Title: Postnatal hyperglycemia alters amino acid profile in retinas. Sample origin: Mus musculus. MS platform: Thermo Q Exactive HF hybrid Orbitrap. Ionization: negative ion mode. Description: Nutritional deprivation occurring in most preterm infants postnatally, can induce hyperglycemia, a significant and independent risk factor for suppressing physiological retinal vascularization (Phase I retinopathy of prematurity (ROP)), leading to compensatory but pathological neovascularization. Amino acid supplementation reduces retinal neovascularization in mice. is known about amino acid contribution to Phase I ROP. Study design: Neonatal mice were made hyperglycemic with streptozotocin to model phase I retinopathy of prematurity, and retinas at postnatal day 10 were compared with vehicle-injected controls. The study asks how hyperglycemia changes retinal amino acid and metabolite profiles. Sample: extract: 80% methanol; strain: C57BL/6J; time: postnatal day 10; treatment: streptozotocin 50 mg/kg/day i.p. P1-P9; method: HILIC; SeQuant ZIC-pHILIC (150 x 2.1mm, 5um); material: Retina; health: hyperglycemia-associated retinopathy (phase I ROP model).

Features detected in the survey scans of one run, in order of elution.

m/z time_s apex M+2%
293.0116 683 2.2e5 -
306.0761 685 7.9e6 4
431.0907 685 3.0e6 8
271.0036 685 6.9e5 -
145.0919 685 3.7e5 -
145.0299 685 2.1e5 -
145.0606 687 4.2e7 -
123.9811 687 3.0e6 -
270.0761 687 1.2e6 5
127.0499 687 1.1e6 -
146.0576 687 2.5e5 -
145.0288 689 3.8e5 -
145.0929 689 2.2e5 -
163.9988 689 2.1e5 -
411.0745 693 5.1e5 11
110.9840 695 5.0e5 -
286.0598 696 6.7e6 4
271.0602 696 7.3e5 6
166.0169 696 4.7e5 -
146.0762 698 7.4e5 -
146.0119 698 5.4e5 -
173.9970 698 3.3e5 -
432.0874 698 2.0e5 -
131.0450 699 2.3e6 -
147.0417 699 2.4e5 -
299.0551 699 2.4e5 -
146.0446 701 8.2e7 1
128.0341 701 3.5e6 1
307.0731 701 7.9e5 5
152.0585 701 7.5e5 -
124.0317 701 1.8e5 -
146.0770 702 7.4e5 -
174.0806 702 7.1e5 -
168.0268 702 4.4e5 -
476.1650 702 1.8e5 -
174.0396 704 8.8e7 1
130.0497 704 2.3e6 -
329.1115 704 2.1e6 2
102.0548 706 6.0e6 -
173.9985 706 7.6e5 -
167.0343 706 3.4e5 -
175.0371 706 2.4e5 -
156.0291 706 2.1e5 -
244.0586 707 1.3e7 1
96.9684 707 6.0e6 -
182.0577 707 4.1e6 1
78.9578 707 1.3e6 -
95.9606 707 7.1e5 -
122.9841 707 6.8e5 -
427.1248 707 2.4e5 -
280.0352 707 1.9e5 -
152.0106 709 5.0e5 -
114.0184 710 4.1e5 -
300.0486 710 2.1e5 -
150.0331 713 3.3e5 -
160.0604 714 1.4e6 -
132.0560 714 5.4e5 -
166.0281 714 5.2e5 -
315.0959 714 4.4e5 -
132.0288 717 5.7e7 1
88.0392 717 3.2e6 -
137.0394 717 1.6e6 -
225.0986 717 7.5e5 -
161.0444 717 2.7e5 -
287.0493 717 2.2e5 -
115.0024 719 5.8e5 -
154.0110 719 3.7e5 -
171.0053 720 6.6e6 6
74.0235 720 4.3e6 -
304.0435 720 1.5e6 -
175.0237 720 1.0e6 -
132.0012 720 5.3e5 -
229.0112 722 1.3e6 2
224.0227 722 7.7e5 4
372.1145 722 1.8e5 -
214.0477 723 7.0e6 1
426.0219 723 9.2e5 -
104.0340 726 4.7e6 6
190.0170 726 1.6e6 -
112.0392 728 1.9e6 -
323.0282 729 2.5e6 2
135.0286 729 1.3e6 1
207.0138 729 4.3e5 -
115.0429 729 1.8e5 -
273.0377 731 9.9e5 1
274.1040 732 2.8e6 1
606.0746 734 4.2e6 4
210.0276 734 2.1e6 1
302.5330 734 6.6e5 -
78.9578 734 3.7e5 -
487.1000 734 2.8e5 -
174.0873 735 1.3e6 -
131.0814 735 5.1e5 -
203.0665 735 4.2e5 -
117.0181 736 6.2e6 1
73.0283 736 1.9e5 -
147.0287 738 7.9e6 1
613.1402 739 3.5e5 5
168.9897 740 2.8e5 -
106.0398 740 2.5e5 -
258.0380 740 2.5e5 -
134.0460 742 2.4e5 3
174.0398 743 7.2e5 -
347.0394 748 2.6e5 -
253.0494 750 2.0e5 4
90.9702 752 1.8e5 -
145.0131 756 4.9e5 -
192.0221 756 3.9e5 -
87.0075 757 1.7e6 -
111.0075 757 4.2e5 -
165.0394 757 2.7e5 -
106.0398 757 2.5e5 -
129.0181 758 3.0e6 1
101.0232 758 3.0e5 -
99.0075 758 2.2e5 -
191.0187 760 6.3e6 -
209.0293 760 2.5e6 -
239.0337 760 7.7e5 -
401.0569 761 9.5e5 3
419.0676 761 6.8e5 3
383.0465 761 5.6e5 3
140.0401 761 2.0e5 -
281.0305 762 1.4e6 2
140.0105 764 2.4e7 1
409.0428 764 2.2e5 -
229.0112 765 7.2e5 1
96.9855 765 1.9e5 -
237.9881 767 3.5e6 1
307.0068 767 9.9e5 3
288.9963 767 7.4e5 2
103.0025 767 3.4e5 -
335.9654 767 2.7e5 -
322.0442 769 7.5e5 -
326.9884 769 3.0e5 -
78.9578 770 7.0e6 1
96.9512 770 4.2e5 -
96.9683 773 3.8e7 1
194.9455 773 1.4e7 2
176.9349 773 3.9e6 -
292.9230 773 3.5e6 -
390.9002 774 5.4e5 -
216.9277 774 2.3e5 -
259.0219 776 1.1e6 -
356.9990 776 4.4e5 5
334.8793 776 1.9e5 -
96.9507 777 3.2e5 -
512.8226 777 2.9e5 3
414.8455 777 2.0e5 -
132.9850 779 5.3e5 -
133.0399 780 4.3e5 -
230.9904 781 7.8e5 -
333.0589 781 3.6e5 -
435.1187 781 2.2e5 6
133.0128 783 7.1e7 1
115.0024 783 5.3e6 1
182.9959 783 1.0e6 4
275.0213 783 4.7e5 -
71.0126 783 2.6e5 -
314.9050 783 1.9e5 -
168.9896 784 3.5e5 -
132.9853 785 6.0e5 -
106.0398 788 2.4e5 -
412.8819 788 1.8e5 -
133.0408 791 3.4e5 -
445.0527 793 8.0e5 2
505.9882 793 2.4e5 3
387.0097 793 2.2e5 -
289.0326 795 5.4e5 -
254.9127 799 4.8e5 -
319.0431 799 2.3e5 3
96.9590 800 5.1e5 -
565.0475 806 7.8e6 3
402.9945 806 1.2e6 2
282.0197 806 4.0e5 -
304.9817 806 2.4e5 5
179.0551 807 8.6e6 1
207.0137 807 6.9e6 1
395.0634 807 7.7e5 3
180.0584 807 4.9e5 -
314.0184 807 3.9e5 6
174.9459 807 3.4e5 -
423.0220 807 3.0e5 4
415.0362 807 2.4e5 -
560.1403 807 2.3e5 -
152.9852 807 2.3e5 5
304.9911 807 2.0e5 -
161.0444 807 2.0e5 -
135.0286 809 1.3e7 1
277.0324 809 1.3e6 2
221.0594 809 4.6e5 6
271.9996 811 2.8e5 5
404.0137 811 2.7e5 -
189.0507 814 3.4e5 -
195.9912 815 1.4e6 4
124.0062 815 8.2e5 4
152.0011 815 3.2e5 3
460.0275 815 2.8e5 -
362.0503 817 4.3e6 1
180.5207 817 3.1e5 -
184.9847 819 2.4e5 -
